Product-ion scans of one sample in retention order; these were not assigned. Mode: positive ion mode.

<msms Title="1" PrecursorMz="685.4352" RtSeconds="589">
<mass_to_charge>226.9493 685.4354</mass_to_charge>
<height>1 100</height>
</msms>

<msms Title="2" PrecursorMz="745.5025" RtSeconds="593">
<mass_to_charge>135.0040 158.9648 184.0762 200.9521 202.9853 216.9195 226.9501 260.9508 270.9261 270.9752 336.9298 338.9701 404.9057 405.8916 412.9639 571.0015 606.5461 685.4380</mass_to_charge>
<height>41 15 25 100 8 5 19 6 8 35 19 5 11 6 6 5 7 7</height>
</msms>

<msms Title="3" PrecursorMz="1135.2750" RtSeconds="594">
<mass_to_charge>226.9489 241.0898 270.9724 355.0685 356.0765 430.9099 794.5801 795.5883 796.5715 806.5727 807.5643 808.5803 810.5159 810.5842 811.6116 862.5451 1133.2712 1135.2656</mass_to_charge>
<height>18 9 10 16 11 7 19 8 10 20 15 10 8 11 7 7 100 97</height>
</msms>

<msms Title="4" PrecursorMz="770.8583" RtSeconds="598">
<mass_to_charge>134.9999 146.9827 158.9639 176.0623 180.9990 184.0238 184.0727 185.0584 200.9505 226.8892 226.9513 227.9220 227.9526 294.9408 362.9234 392.8925 430.9165 585.4556</mass_to_charge>
<height>6 6 10 3 3 4 100 4 4 3 75 3 3 7 10 2 7 7</height>
</msms>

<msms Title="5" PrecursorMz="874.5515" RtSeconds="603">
<mass_to_charge>146.9817 200.9532 226.9507 270.9748 601.5208 623.4888 623.5182 625.5145 627.5362 747.4951 748.4958 749.5070 751.5270 806.5643 807.5754 808.5865 809.5814 810.5850</mass_to_charge>
<height>100 24 40 28 20 34 32 27 19 40 16 43 25 68 37 35 18 23</height>
</msms>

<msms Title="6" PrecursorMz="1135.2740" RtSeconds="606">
<mass_to_charge>146.9687 216.9275 226.9521 270.9778 355.0603 357.0507 420.9015 430.8997 498.8828 747.4951 782.5640 794.5801 795.5163 806.5737 810.5898 1133.1584 1133.2822 1135.2682</mass_to_charge>
<height>9 9 13 10 9 8 10 9 8 8 8 15 9 16 13 16 76 100</height>
</msms>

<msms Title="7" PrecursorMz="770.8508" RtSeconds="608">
<mass_to_charge>135.0009 146.9623 146.9799 158.9621 184.0730 185.0753 200.9527 226.9496 227.9577 244.9676 270.9715 294.9451 295.1563 302.9218 362.9153 363.9248 430.9185 633.5641</mass_to_charge>
<height>3 2 3 18 94 6 6 100 5 2 6 7 2 2 8 3 11 3</height>
</msms>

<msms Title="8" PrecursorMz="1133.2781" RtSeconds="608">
<mass_to_charge>226.9544 239.0836 240.0918 270.9774 285.0018 299.0561 300.0640 355.0666 356.0685 359.0265 429.0918 430.0938 431.0802 794.5645 806.5692 807.5526 856.5709 1133.2786</mass_to_charge>
<height>16 18 17 13 10 16 11 19 20 22 14 13 13 13 25 11 13 100</height>
</msms>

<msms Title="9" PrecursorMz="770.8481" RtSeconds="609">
<mass_to_charge>127.1498 146.9763 158.9649 164.0061 184.0736 185.0856 186.0889 200.9468 216.9255 226.8641 226.9514 227.9572 270.9816 294.9382 362.8734 362.9226 430.8993 585.4794</mass_to_charge>
<height>3 4 28 4 82 3 4 5 4 3 100 5 3 11 5 13 4 3</height>
</msms>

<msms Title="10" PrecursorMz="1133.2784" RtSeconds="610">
<mass_to_charge>146.9755 225.0444 226.9458 239.0941 240.1039 295.0999 299.0515 355.0627 356.0659 357.0628 359.0225 415.0388 429.0803 430.0980 806.5707 810.5997 811.5899 1133.2687</mass_to_charge>
<height>12 13 25 46 15 13 18 22 21 16 17 17 20 12 33 15 12 100</height>
</msms>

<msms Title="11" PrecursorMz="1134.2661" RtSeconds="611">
<mass_to_charge>158.9620 226.9513 239.0902 240.0933 295.0977 299.0523 356.0388 362.9213 429.0849 430.0918 752.5342 782.5448 794.5262 795.5728 806.5716 808.5914 810.6238 1134.2653</mass_to_charge>
<height>16 49 12 11 10 15 9 17 18 10 9 15 11 10 13 11 9 100</height>
</msms>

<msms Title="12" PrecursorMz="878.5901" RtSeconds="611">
<mass_to_charge>146.9821 200.9530 226.9495 270.9785 336.9269 605.5240 623.5102 625.5222 627.5356 748.4916 749.5026 751.5019 752.5245 807.5770 808.5880 810.6005 811.5714 811.6201</mass_to_charge>
<height>100 29 40 26 27 17 14 18 40 22 22 28 14 23 23 63 19 29</height>
</msms>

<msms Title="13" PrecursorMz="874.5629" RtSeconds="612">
<mass_to_charge>135.0018 146.9827 226.9532 270.9799 623.4978 624.5052 625.5135 627.5288 747.4912 748.4711 748.5153 749.5370 751.5338 806.5785 807.5756 808.5132 808.5849 810.6046</mass_to_charge>
<height>15 100 63 43 50 19 19 16 30 14 14 15 13 48 27 20 27 34</height>
</msms>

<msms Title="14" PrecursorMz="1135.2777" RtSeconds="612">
<mass_to_charge>226.9507 239.0971 240.1005 299.0547 357.0768 359.0436 782.5521 794.5623 806.4920 806.5706 807.5641 808.5782 810.6153 811.5895 874.5473 1133.1055 1133.2872 1135.2720</mass_to_charge>
<height>30 22 8 9 10 10 9 10 10 26 14 12 11 8 8 8 100 69</height>
</msms>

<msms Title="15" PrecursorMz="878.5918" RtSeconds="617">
<mass_to_charge>146.9804 200.9580 226.9493 270.9708 336.9264 605.5562 623.5093 625.5150 627.5311 628.5329 748.5002 749.4951 750.5166 751.5229 806.5726 808.5820 810.6025 811.6133</mass_to_charge>
<height>100 23 30 27 30 13 20 31 33 14 17 20 13 28 25 21 44 39</height>
</msms>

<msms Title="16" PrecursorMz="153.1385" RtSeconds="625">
<mass_to_charge>96.0856 98.0754 111.0929 125.1101 136.1041 153.1365</mass_to_charge>
<height>10 4 7 10 8 100</height>
</msms>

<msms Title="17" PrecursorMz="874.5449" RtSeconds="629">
<mass_to_charge>135.0028 146.9803 158.9664 200.9541 226.9514 270.9808 601.5155 623.4953 624.5128 627.5213 747.4827 748.4676 748.5016 806.5587 807.5596 808.5764 810.5812 811.5913</mass_to_charge>
<height>11 100 14 15 56 17 11 25 12 14 22 11 18 45 23 42 27 11</height>
</msms>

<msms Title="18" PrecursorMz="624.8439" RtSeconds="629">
<mass_to_charge>158.9619 200.9572 216.9265 218.9067 226.9527 265.9537 294.9289 311.2921 331.9469 353.9770 393.9666 476.0096 477.9715 540.0016 558.0172 622.0251 622.9785 623.0260</mass_to_charge>
<height>15 13 37 9 31 6 5 9 5 5 8 8 11 22 13 100 8 22</height>
</msms>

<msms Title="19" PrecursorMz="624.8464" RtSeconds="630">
<mass_to_charge>158.9567 200.9491 216.9234 218.9195 226.9062 226.9495 270.9770 311.2908 331.9482 413.9841 455.9963 477.9188 477.9956 540.0072 621.9499 622.0269 622.9710 623.0389</mass_to_charge>
<height>14 12 40 16 8 44 7 12 7 9 9 7 15 22 22 100 7 16</height>
</msms>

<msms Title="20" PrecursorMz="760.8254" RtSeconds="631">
<mass_to_charge>135.0050 158.9586 184.0723 185.0736 200.9495 216.9232 218.9159 226.9483 270.9760 284.9076 294.9342 301.2099 352.8923 354.8869 362.9184 420.8511 420.8956 430.9170</mass_to_charge>
<height>4 11 100 7 6 12 3 24 6 3 2 2 9 3 3 2 2 2</height>
</msms>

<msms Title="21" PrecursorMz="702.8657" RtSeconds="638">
<mass_to_charge>135.0085 135.9594 158.9650 162.0508 218.9612 226.9501 227.9548 228.9427 270.9755 294.9380 362.9190 430.9193 433.0013</mass_to_charge>
<height>2 1 28 3 1 100 4 2 2 7 10 2 1</height>
</msms>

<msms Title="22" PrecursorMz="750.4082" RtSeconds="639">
<mass_to_charge>135.0023 158.9673 184.0755 218.9208 226.9503 270.9743 420.8831 693.3542 709.2226 709.2961 709.3791 710.2656 710.3802 711.3732 712.3102 712.3893 713.3892 750.4086</mass_to_charge>
<height>11 4 4 4 14 10 3 3 5 18 100 3 51 42 5 25 6 6</height>
</msms>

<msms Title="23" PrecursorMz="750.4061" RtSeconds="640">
<mass_to_charge>134.9975 146.9832 184.0706 216.9219 226.9484 228.9285 244.9723 270.9789 653.3061 693.3593 695.3404 709.1359 709.3791 710.2538 710.3828 711.2178 711.3842 712.3848</mass_to_charge>
<height>5 3 5 6 14 3 4 10 3 3 4 4 100 4 52 4 43 22</height>
</msms>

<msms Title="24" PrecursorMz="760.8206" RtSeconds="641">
<mass_to_charge>124.9974 132.9814 135.0020 158.9653 184.0733 185.0767 186.0767 200.9560 216.9205 218.9174 226.9515 227.9528 270.9878 284.9434 294.9417 352.8879 362.9316 496.3379</mass_to_charge>
<height>3 2 2 8 100 7 5 7 13 4 28 2 4 2 2 6 2 2</height>
</msms>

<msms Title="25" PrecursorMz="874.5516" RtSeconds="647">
<mass_to_charge>146.9809 158.9646 226.9532 270.9774 601.5256 623.5046 625.5109 747.4911 748.4888 749.5123 751.4301 751.5267 806.4890 806.5715 807.5721 808.5754 809.5972 810.5749</mass_to_charge>
<height>100 27 59 24 13 35 20 21 20 13 15 20 19 48 22 38 17 32</height>
</msms>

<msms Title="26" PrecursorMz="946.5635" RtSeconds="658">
<mass_to_charge>146.9795 200.9574 226.9532 270.9749 336.9275 404.9130 406.9442 472.9133 627.4645 627.5359 750.5015 751.5105 806.5475 807.5807 808.5770 809.5990 810.5865 811.5942</mass_to_charge>
<height>100 22 55 45 30 15 23 13 15 20 13 20 15 20 29 14 54 20</height>
</msms>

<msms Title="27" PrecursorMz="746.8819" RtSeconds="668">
<mass_to_charge>135.0023 158.9557 184.0694 200.9521 202.9896 226.9153 226.9492 227.9519 244.9048 252.9647 268.9638 270.9750 272.9845 336.9235 338.9667 406.9388 615.1964 709.3693</mass_to_charge>
<height>32 11 17 74 8 5 47 7 5 6 8 100 7 14 7 7 5 6</height>
</msms>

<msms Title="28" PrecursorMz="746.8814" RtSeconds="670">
<mass_to_charge>135.0037 158.9569 184.0723 200.9533 204.9354 226.9468 268.9214 269.9861 270.9743 336.9252 338.9536 404.8855 404.9256 406.9407 431.9206 474.9135 604.5481 710.3568</mass_to_charge>
<height>20 18 15 61 6 43 6 6 100 24 6 6 7 7 5 5 5 6</height>
</msms>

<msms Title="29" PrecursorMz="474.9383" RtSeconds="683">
<mass_to_charge>134.9644 135.0017 136.0004 137.0051 153.0193 158.9619 200.9582 202.0501 202.9932 270.9684</mass_to_charge>
<height>9 100 6 6 9 7 10 6 6 10</height>
</msms>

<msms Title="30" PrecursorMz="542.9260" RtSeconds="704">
<mass_to_charge>134.0239 135.0027 158.9628 200.9299 200.9537 202.9937 203.0332 204.0592 226.9557 256.2632 270.9739 283.2597 284.2931 540.5287</mass_to_charge>
<height>11 100 15 12 25 7 5 10 5 10 26 11 6 7</height>
</msms>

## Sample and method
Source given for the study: animalia
Acquired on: maXis
Preparation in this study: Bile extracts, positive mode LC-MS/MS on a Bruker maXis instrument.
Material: bile
Method: positive mode LC-MS/MS, maXis
Title: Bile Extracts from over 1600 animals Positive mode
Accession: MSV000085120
